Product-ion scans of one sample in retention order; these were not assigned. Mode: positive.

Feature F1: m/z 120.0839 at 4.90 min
77.039 4
91.055 30
93.070 11
95.047 4
102.044 4
103.054 100
104.058 18
118.069 5
118.089 3
120.081 63

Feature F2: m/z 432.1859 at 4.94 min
120.081 81
121.084 21
166.087 100
166.119 10
167.090 19
201.995 7
249.085 11
267.099 8
356.143 7
385.084 14

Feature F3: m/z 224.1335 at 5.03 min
81.033 11
91.054 38
93.070 54
103.052 12
121.064 68
163.042 22
165.055 100
180.069 23
209.047 11
222.113 14

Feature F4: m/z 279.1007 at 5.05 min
136.952 16
149.023 100
153.950 14
153.974 13
176.985 47
194.996 20
202.996 21
219.058 55
236.037 16
238.051 15

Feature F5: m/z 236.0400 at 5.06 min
97.008 29
103.054 30
125.004 33
146.062 43
149.063 31
175.017 32
175.038 31
176.984 100
179.073 32
192.067 68

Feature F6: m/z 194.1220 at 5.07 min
89.039 13
105.069 20
107.048 15
107.056 34
133.065 41
134.066 11
135.044 100
136.048 10
138.060 12
138.068 10

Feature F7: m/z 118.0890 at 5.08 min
90.050 6
102.048 11
103.054 10
106.874 11
115.083 4
118.086 100

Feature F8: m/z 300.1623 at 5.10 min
100.037 32
139.071 27
154.086 68
171.112 100
171.137 30
187.105 22
209.131 20
237.118 54
263.177 22
283.129 47

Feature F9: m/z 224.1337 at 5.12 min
91.056 30
93.069 28
95.050 9
103.054 8
119.053 17
121.065 47
162.056 8
163.038 13
165.055 100
165.069 24

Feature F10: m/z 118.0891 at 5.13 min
70.009 2
80.924 3
99.856 4
99.940 5
102.054 10
103.077 6
108.028 13
108.074 4
113.962 7
118.086 100

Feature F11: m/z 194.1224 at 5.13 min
85.029 9
89.043 8
91.054 10
105.069 63
106.076 11
107.050 52
133.062 25
135.043 100
135.055 37
136.051 13

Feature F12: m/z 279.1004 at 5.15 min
121.078 18
136.952 19
149.024 100
153.952 36
176.984 47
179.002 22
194.994 20
197.007 28
219.059 41
236.031 15

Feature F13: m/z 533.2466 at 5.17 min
212.093 31
212.111 40
240.114 49
241.091 37
241.105 44
295.128 23
369.155 52
483.393 22
498.224 23
515.224 100

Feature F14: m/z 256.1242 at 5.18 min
85.033 100
120.054 20
146.977 21
176.987 44
184.090 21
190.050 34
195.119 19
196.078 21
197.041 40
208.058 56

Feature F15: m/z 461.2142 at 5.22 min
186.080 16
187.122 63
213.142 56
214.141 18
227.153 22
252.069 37
317.151 29
416.196 17
417.214 47
461.212 100

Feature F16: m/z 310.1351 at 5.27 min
84.043 26
116.047 26
120.081 42
162.053 80
163.061 100
164.064 50
179.078 33
264.123 40
292.120 32
293.117 36

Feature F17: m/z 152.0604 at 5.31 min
80.024 70
89.037 68
91.052 54
108.021 64
122.029 72
123.068 70
127.053 50
128.060 64
135.041 100
152.064 64

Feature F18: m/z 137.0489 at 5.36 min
79.051 66
107.051 87
108.050 78
110.035 100
119.035 81
121.098 69
135.047 84

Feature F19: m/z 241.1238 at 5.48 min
120.079 20
132.080 22
134.097 41
144.080 35
145.079 20
151.123 23
161.108 100
162.091 34
162.110 22
178.089 43

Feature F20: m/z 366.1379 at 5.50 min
84.082 41
103.056 50
120.056 40
121.076 66
136.031 60
202.072 47
210.045 48
220.063 100
221.065 62
366.139 74

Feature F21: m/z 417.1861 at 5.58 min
82.065 21
186.077 24
194.139 21
226.901 31
250.122 46
288.138 46
294.136 22
329.765 26
401.086 25
417.185 100

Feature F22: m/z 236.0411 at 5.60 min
115.056 45
117.059 33
125.004 69
130.066 51
133.076 44
147.053 29
158.064 50
160.080 59
176.986 100
202.096 40

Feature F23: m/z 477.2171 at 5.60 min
182.045 17
258.069 20
269.083 19
288.139 31
308.097 24
333.111 19
378.029 19
417.181 100
418.176 54
466.721 20

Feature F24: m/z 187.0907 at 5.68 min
101.963 25
106.065 21
113.966 22
120.961 24
131.058 100
132.073 27
143.027 24
143.083 26
154.074 21
159.092 44

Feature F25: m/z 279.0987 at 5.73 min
136.951 19
149.023 100
153.956 39
154.969 15
176.984 35
179.001 11
194.996 26
203.002 21
204.001 10
219.055 37

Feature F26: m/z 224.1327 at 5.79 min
91.054 58
93.070 48
106.065 12
121.065 41
126.086 10
145.063 12
165.055 100
166.058 11
180.065 13
224.130 65

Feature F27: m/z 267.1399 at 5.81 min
84.044 11
91.055 8
103.055 9
121.065 100
122.068 8
130.049 21
138.091 20
221.128 13
250.107 34
251.114 5

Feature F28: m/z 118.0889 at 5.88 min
86.006 14
86.094 7
96.008 16
104.018 14
104.063 7
113.966 13
116.070 14
118.086 100

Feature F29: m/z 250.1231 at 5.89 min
79.052 15
91.053 21
93.067 18
97.007 14
104.059 14
119.123 14
188.926 15
193.087 100
193.106 25
210.017 14

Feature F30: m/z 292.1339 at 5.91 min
91.054 100
118.064 37
128.061 22
146.060 20
147.069 38
149.022 29
161.043 20
161.109 32
175.028 20
250.117 24

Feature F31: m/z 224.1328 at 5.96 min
79.055 15
91.054 55
92.065 17
93.069 60
95.050 12
102.047 10
103.051 18
121.064 21
165.055 100
224.131 56

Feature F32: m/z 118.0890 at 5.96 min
75.946 4
76.951 3
118.087 100

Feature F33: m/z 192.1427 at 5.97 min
105.068 41
105.075 26
107.050 42
123.961 11
133.064 100
134.065 17
135.042 34
135.051 23
162.970 9
165.018 13

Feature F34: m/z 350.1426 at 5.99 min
103.056 26
130.064 47
158.059 78
159.068 25
175.085 24
203.082 57
204.065 100
205.071 42
221.091 32
332.121 30

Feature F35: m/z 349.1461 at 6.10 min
84.043 56
130.063 100
131.104 26
144.077 31
168.059 27
221.085 28
226.149 27
245.094 42
259.068 26
279.074 27

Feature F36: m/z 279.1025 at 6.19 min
121.029 31
129.070 46
148.991 34
149.023 100
153.956 75
173.050 29
176.986 70
203.001 21
219.059 64
233.091 27

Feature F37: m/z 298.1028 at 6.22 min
84.044 13
122.060 15
136.062 100
136.075 17
136.084 11
137.066 10
150.054 11
151.061 24
167.081 22
233.093 17

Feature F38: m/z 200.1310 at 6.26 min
84.961 50
91.051 25
98.061 100
99.946 29
125.960 24
126.952 26
148.988 54
150.960 26
156.058 26
159.966 25

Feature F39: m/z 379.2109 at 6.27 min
154.121 44
175.086 44
200.125 92
250.089 43
251.090 31
295.168 43
343.184 52
344.185 52
377.177 50
379.209 100

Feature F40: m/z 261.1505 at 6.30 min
84.044 62
84.053 20
86.097 100
130.049 27
130.059 20
132.101 54
159.968 50
170.123 20
198.112 45
244.113 41

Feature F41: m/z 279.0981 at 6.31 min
135.946 33
136.952 19
136.966 19
149.023 100
153.957 26
176.985 63
179.001 17
196.008 18
219.057 19
232.104 19

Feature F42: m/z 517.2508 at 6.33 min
121.075 32
232.108 25
232.121 9
250.119 100
250.145 8
250.157 13
251.121 8
251.133 7
268.132 9
517.246 10

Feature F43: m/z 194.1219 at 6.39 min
79.056 14
89.038 21
105.070 26
107.054 37
133.064 39
133.087 16
135.043 100
135.074 17
138.066 20
165.032 14

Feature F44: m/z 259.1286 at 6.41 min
84.045 41
104.051 22
121.073 100
130.047 30
159.969 33
176.984 75
177.990 43
187.105 35
198.105 20
221.087 28

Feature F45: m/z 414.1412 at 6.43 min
87.901 8
136.063 73
136.089 6
162.042 35
250.053 13
267.079 13
281.099 100
281.140 7
282.098 7
286.117 6

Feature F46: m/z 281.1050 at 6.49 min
121.028 22
136.954 22
149.024 74
153.956 39
167.033 25
176.988 24
219.060 39
238.049 25
248.105 24
279.098 100

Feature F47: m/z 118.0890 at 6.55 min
91.052 100
108.033 85
111.984 88
113.964 82

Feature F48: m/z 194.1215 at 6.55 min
105.069 87
107.047 73
108.051 30
133.066 25
135.043 100
135.053 36
136.048 53
136.072 28
164.068 31
177.136 31

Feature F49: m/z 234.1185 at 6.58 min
103.055 21
125.003 27
128.056 30
129.060 39
133.946 22
135.958 20
151.156 24
154.983 28
176.985 79
188.106 100

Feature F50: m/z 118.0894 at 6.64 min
103.063 10
114.042 24
115.052 13
115.060 10
118.086 100

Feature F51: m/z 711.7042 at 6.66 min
129.101 31
173.129 100
174.122 19
201.122 76
201.142 22
228.131 38
230.112 32
428.252 18
489.229 19
660.297 22

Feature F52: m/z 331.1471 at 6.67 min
130.065 22
141.071 13
147.092 11
154.085 14
157.076 34
185.073 100
185.206 12
186.073 36
199.121 12
202.093 12

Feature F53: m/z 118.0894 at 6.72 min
76.908 3
105.040 8
118.086 100

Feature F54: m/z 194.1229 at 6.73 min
95.048 10
105.071 32
107.049 33
123.041 9
133.064 34
135.044 100
135.075 22
136.049 30
176.072 27
177.179 12

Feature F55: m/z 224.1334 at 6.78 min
91.054 63
93.070 85
104.062 14
107.059 11
118.069 7
121.064 46
165.055 100
166.057 11
204.083 8
206.101 9

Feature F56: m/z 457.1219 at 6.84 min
98.983 34
172.084 38
216.074 51
226.100 43
243.091 67
359.133 41
414.099 41
439.084 100
440.104 48
441.092 31

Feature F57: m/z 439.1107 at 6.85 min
121.074 79
215.897 68
217.081 62
229.085 62
233.075 61
239.961 77
241.098 61
244.098 61
323.108 61
437.162 100

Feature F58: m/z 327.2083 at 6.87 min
97.076 33
120.961 33
133.085 74
151.086 56
154.087 37
206.903 33
216.978 34
219.933 31
280.168 100
313.034 33

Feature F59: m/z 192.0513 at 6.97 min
89.039 23
90.045 14
103.054 15
105.072 35
107.051 19
118.038 10
133.065 47
135.044 100
173.020 10
175.052 11

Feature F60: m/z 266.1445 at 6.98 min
85.028 100
86.033 6
105.033 15
123.042 10
144.101 7
207.063 32
207.083 7
207.104 6
208.069 8
266.141 31

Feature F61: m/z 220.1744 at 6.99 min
91.053 11
128.060 11
136.955 18
138.054 13
153.955 18
161.096 100
161.105 32
163.042 29
167.965 12
169.122 13

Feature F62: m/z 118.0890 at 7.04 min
70.083 2
87.011 8
87.062 8
91.055 9
95.012 9
105.864 4
118.087 100

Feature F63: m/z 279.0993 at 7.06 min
95.001 12
136.953 32
149.024 100
150.024 13
153.957 18
167.037 19
171.040 12
176.983 16
178.999 12
219.055 25

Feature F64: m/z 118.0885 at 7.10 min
89.938 4
90.948 4
92.948 6
93.070 13
112.045 2
112.989 4
113.966 11
118.087 100

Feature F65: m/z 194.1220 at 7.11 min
90.043 26
104.061 48
107.046 98
115.081 26
125.003 34
133.064 100
135.042 100
136.048 48
164.984 45
190.993 32

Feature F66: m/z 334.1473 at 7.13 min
118.065 37
144.085 69
146.060 74
159.092 63
168.080 26
188.061 54
188.070 100
205.099 63
225.102 25
258.056 25

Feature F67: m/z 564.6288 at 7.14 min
86.097 39
157.131 50
157.141 38
197.169 40
198.086 37
216.099 100
301.186 59
329.180 31
347.140 47
547.391 34

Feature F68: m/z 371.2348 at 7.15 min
89.057 35
89.064 34
133.084 100
137.085 18
167.075 20
195.127 28
208.080 28
225.082 16
240.086 26
363.664 16

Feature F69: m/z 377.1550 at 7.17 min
153.068 5
172.088 33
190.097 5
198.070 10
198.080 7
216.075 36
243.090 100
243.110 26
244.088 19
359.139 10

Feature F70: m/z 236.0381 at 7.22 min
117.055 33
131.086 49
147.081 30
167.040 36
175.072 52
176.988 100
177.981 40
194.997 31
207.055 40
234.149 45

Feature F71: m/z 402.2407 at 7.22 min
89.061 29
97.026 14
103.040 100
234.115 14
255.109 14
264.096 17
385.198 38
385.215 55
386.240 16
400.319 15

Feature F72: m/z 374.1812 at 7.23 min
110.071 70
167.072 95
180.083 84
186.094 100
208.074 77
210.091 73
216.079 78
225.093 77
225.104 71
355.128 78

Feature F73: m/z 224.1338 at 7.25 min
91.054 48
93.068 37
93.076 35
93.078 22
119.052 20
121.061 38
163.037 14
165.054 100
165.071 13
166.064 20

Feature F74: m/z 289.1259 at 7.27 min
168.082 85
170.096 75
171.098 39
180.079 49
181.086 47
216.098 100
217.111 45
260.934 34
272.098 58
273.131 35

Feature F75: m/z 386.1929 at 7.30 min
147.088 10
207.074 11
207.078 7
210.105 24
239.101 7
240.112 100
241.112 12
241.125 10
250.957 8
256.129 14

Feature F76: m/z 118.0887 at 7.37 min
92.116 4
105.037 12
110.023 9
113.967 13
113.979 8
118.087 100

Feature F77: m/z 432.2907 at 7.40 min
89.061 10
133.086 29
175.096 10
177.113 38
178.125 7
221.140 15
304.905 6
390.987 6
415.255 100
416.257 18

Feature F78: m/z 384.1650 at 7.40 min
114.051 24
165.075 21
183.086 50
210.096 36
238.089 100
239.092 90
265.135 31
277.929 23
293.074 22
301.015 26

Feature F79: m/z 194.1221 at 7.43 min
94.044 9
105.069 14
107.050 43
118.941 6
122.068 6
133.066 19
135.043 100
138.066 21
176.066 6
194.118 27

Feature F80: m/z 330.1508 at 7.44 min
108.044 69
121.040 24
122.058 35
123.058 30
135.056 100
149.069 100
208.081 30
214.099 42
226.094 82
313.025 50

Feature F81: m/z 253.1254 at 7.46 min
87.044 8
149.076 7
151.087 66
151.101 14
153.027 7
193.098 100
193.122 8
211.096 10
211.100 14
211.105 14

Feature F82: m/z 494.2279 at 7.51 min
124.089 21
151.112 49
162.019 62
175.109 22
262.146 32
274.104 37
348.158 21
365.176 100
409.245 27
419.196 24

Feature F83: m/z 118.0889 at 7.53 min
72.938 5
87.015 4
92.048 18
102.093 5
114.041 9
118.087 100

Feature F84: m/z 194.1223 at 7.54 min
89.052 12
90.044 12
105.068 48
107.050 52
133.064 34
135.045 100
135.063 13
137.038 12
171.033 13
184.955 13

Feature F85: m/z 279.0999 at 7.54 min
149.024 100
150.028 11
153.962 9
176.982 38
176.994 10
179.003 15
196.004 11
203.000 13
209.010 10
219.057 30

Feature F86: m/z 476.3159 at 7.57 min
89.064 17
133.088 39
177.112 34
221.142 14
283.173 15
309.196 13
327.198 13
459.281 100
460.290 32
476.310 57

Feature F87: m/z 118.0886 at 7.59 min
87.007 7
99.948 5
106.941 6
118.086 100

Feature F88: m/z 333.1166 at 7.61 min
130.065 24
154.075 14
168.083 42
170.097 34
188.070 25
196.075 37
214.094 30
217.097 100
242.085 16
260.092 71

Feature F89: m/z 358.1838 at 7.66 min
91.054 81
121.078 37
167.072 17
182.094 31
211.122 29
212.109 100
213.111 35
220.097 18
340.166 94
341.167 23

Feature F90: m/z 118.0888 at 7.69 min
72.938 5
102.951 11
104.016 9
107.943 7
112.058 11
118.086 100

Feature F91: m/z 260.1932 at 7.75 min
84.960 45
85.029 100
158.979 35
159.969 57
160.968 38
176.987 43
195.004 59
201.114 50
202.025 36
258.128 39

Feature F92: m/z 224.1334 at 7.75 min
79.056 10
91.054 68
92.056 12
93.069 63
119.048 14
120.055 17
121.066 31
165.054 77
166.058 17
224.130 100

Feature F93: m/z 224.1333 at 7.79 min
91.055 50
93.070 100
94.072 32
95.050 18
119.051 25
121.063 61
134.067 14
135.053 12
165.054 97
165.081 17

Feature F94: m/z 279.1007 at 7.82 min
120.080 16
133.006 13
149.023 100
153.954 14
173.052 17
176.985 37
177.983 13
195.998 19
203.009 14
219.057 31

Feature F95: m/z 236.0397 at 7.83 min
106.992 62
122.975 49
125.000 100
136.083 32
153.956 39
171.077 32
173.992 29
192.043 30
194.991 32
219.025 32

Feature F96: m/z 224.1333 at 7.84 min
90.044 7
91.052 52
93.069 26
121.066 51
121.103 8
123.073 7
152.995 7
165.053 100
165.070 16
224.130 54

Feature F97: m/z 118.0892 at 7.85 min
76.934 10
96.008 13
102.057 12
105.049 14
110.069 13
118.088 100

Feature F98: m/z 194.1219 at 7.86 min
90.063 9
93.076 10
97.007 9
102.947 9
107.049 61
133.065 26
135.045 100
137.047 11
176.072 11
192.142 14

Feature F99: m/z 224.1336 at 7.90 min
91.055 21
91.061 14
93.070 70
119.052 15
121.066 47
122.067 12
165.054 100
165.068 20
165.075 15
166.060 11

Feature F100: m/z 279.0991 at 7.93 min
149.023 100
153.956 27
173.049 14
176.985 64
177.988 14
179.001 19
194.993 29
196.000 23
219.059 33
219.078 25

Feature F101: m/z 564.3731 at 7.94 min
89.062 45
133.085 11
177.116 23
219.127 11
441.270 14
488.089 11
547.308 20
547.330 100
547.396 11
548.339 11

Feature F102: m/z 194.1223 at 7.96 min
95.052 17
96.939 19
105.070 22
107.042 17
107.049 17
108.056 13
116.052 13
133.064 31
135.045 100
138.065 26

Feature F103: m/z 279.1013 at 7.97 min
149.023 100
153.953 26
171.031 11
173.049 15
176.984 37
177.985 15
178.999 16
203.002 17
219.061 43
220.061 26

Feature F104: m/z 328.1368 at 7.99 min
108.044 90
111.077 36
120.043 69
121.084 37
135.056 74
149.071 47
157.114 38
242.091 100
242.112 65
326.179 43

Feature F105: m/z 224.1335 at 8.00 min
91.053 72
93.068 61
93.081 15
94.066 13
97.007 15
103.052 22
121.063 29
165.054 100
166.055 19
180.064 15

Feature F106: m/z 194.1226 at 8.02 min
91.052 8
95.051 9
105.072 26
105.085 16
107.048 44
123.963 7
133.065 53
134.071 12
135.044 100
150.966 7

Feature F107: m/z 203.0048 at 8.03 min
84.959 100
84.969 54
98.061 29
99.067 35
112.086 27
114.966 27
136.972 30
161.006 26
176.983 99
184.204 35

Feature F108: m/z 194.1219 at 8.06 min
92.110 10
95.048 8
103.054 10
104.073 8
107.049 43
135.045 100
138.064 13
167.946 8
192.135 9
194.119 23

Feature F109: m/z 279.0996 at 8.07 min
149.023 100
150.025 9
153.957 17
154.078 12
176.986 19
179.001 8
194.995 16
196.000 9
203.000 15
219.058 30

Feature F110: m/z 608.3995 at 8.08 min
89.062 14
133.085 57
177.113 26
283.181 20
327.198 25
461.944 13
591.355 100
591.402 18
591.430 16
592.369 40

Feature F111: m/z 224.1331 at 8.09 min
91.054 48
92.061 11
93.070 19
103.054 24
119.048 19
121.064 28
165.055 100
166.061 11
193.021 7
224.130 58

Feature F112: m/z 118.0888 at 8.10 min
81.935 4
100.112 4
103.020 6
113.964 3
114.044 6
116.039 6
118.085 100

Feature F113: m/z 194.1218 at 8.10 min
77.037 13
105.070 68
107.052 51
107.063 14
133.063 60
133.076 34
135.043 70
138.065 37
190.965 21
194.121 100

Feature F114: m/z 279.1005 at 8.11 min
102.954 17
121.036 27
141.067 17
149.023 85
153.955 23
176.985 41
194.996 30
197.010 21
201.046 25
219.057 100

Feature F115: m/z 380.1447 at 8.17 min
120.045 17
167.071 14
185.169 18
186.097 14
211.084 19
223.088 21
238.119 16
255.076 100
256.076 14
380.144 30

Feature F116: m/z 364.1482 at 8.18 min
92.047 14
114.072 19
120.044 13
167.075 26
179.063 15
197.065 13
255.080 100
297.931 13
307.141 12
364.147 35

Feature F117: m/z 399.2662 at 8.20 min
137.069 35
154.087 29
184.076 100
255.073 18
264.098 22
266.098 21
266.114 71
289.157 20
380.127 19
380.141 26

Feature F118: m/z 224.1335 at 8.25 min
84.958 10
91.057 65
93.069 100
119.049 20
120.057 11
121.065 37
165.055 78
165.072 20
165.093 8
166.054 10
